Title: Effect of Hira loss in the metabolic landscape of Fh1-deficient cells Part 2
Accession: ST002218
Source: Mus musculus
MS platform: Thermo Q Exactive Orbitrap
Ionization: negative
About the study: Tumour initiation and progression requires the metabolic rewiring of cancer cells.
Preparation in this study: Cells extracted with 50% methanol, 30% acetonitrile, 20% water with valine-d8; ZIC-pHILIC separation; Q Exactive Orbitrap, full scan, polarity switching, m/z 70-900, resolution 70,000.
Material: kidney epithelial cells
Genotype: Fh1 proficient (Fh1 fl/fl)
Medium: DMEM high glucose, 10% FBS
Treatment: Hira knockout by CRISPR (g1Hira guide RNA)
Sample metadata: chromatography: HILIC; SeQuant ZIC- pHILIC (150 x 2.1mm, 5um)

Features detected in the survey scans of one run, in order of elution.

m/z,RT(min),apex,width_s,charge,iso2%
398.161,4.65,6.6e4,15,-,-
115.004,4.67,7.8e5,13,-,-
74.025,4.67,4.8e5,25,-,-
104.035,4.67,3.8e5,25,-,-
130.083,4.67,2.8e5,14,-,-
70.030,4.67,1.0e5,20,-,-
173.045,4.67,8.2e4,101,-,-
130.047,4.67,6.7e4,11,-,-
357.134,4.69,3.1e5,24,-,-
335.090,4.69,1.8e5,20,-,-
130.072,4.69,1.2e5,19,-,-
147.043,4.69,1.1e5,21,-,-
264.161,4.69,9.4e4,232,-,-
130.103,4.69,8.1e4,14,-,-
85.030,4.71,6.1e5,38,-,-
293.099,4.71,3.0e5,19,-,-
146.052,4.71,1.9e5,23,-,-
130.095,4.71,1.7e5,184,-,-
93.019,4.71,1.5e5,190,-,-
355.098,4.71,1.2e5,43,-,-
189.077,4.71,9.2e4,54,-,-
146.064,4.71,8.4e4,20,-,-
338.134,4.71,7.3e4,14,-,-
117.039,4.73,7.7e4,20,-,-
330.171,4.73,6.8e4,125,-,-
315.081,4.75,2.5e5,19,-,-
209.042,4.75,9.3e4,24,-,-
245.971,4.75,8.3e4,20,-,-
384.178,4.77,1.6e5,21,-,-
320.011,4.77,1.6e5,20,-,-
267.074,4.77,1.1e5,16,-,-
84.046,4.77,7.3e4,24,-,-
283.069,4.77,6.7e4,15,-,-
231.024,4.79,2.4e5,19,-,-
146.025,4.79,1.9e5,165,-,-
73.030,4.81,8.0e5,11,-,-
317.079,4.83,3.1e5,14,-,-
350.121,4.83,9.2e4,15,-,-
127.051,4.83,8.3e4,37,-,-
377.080,4.83,7.6e4,20,-,-
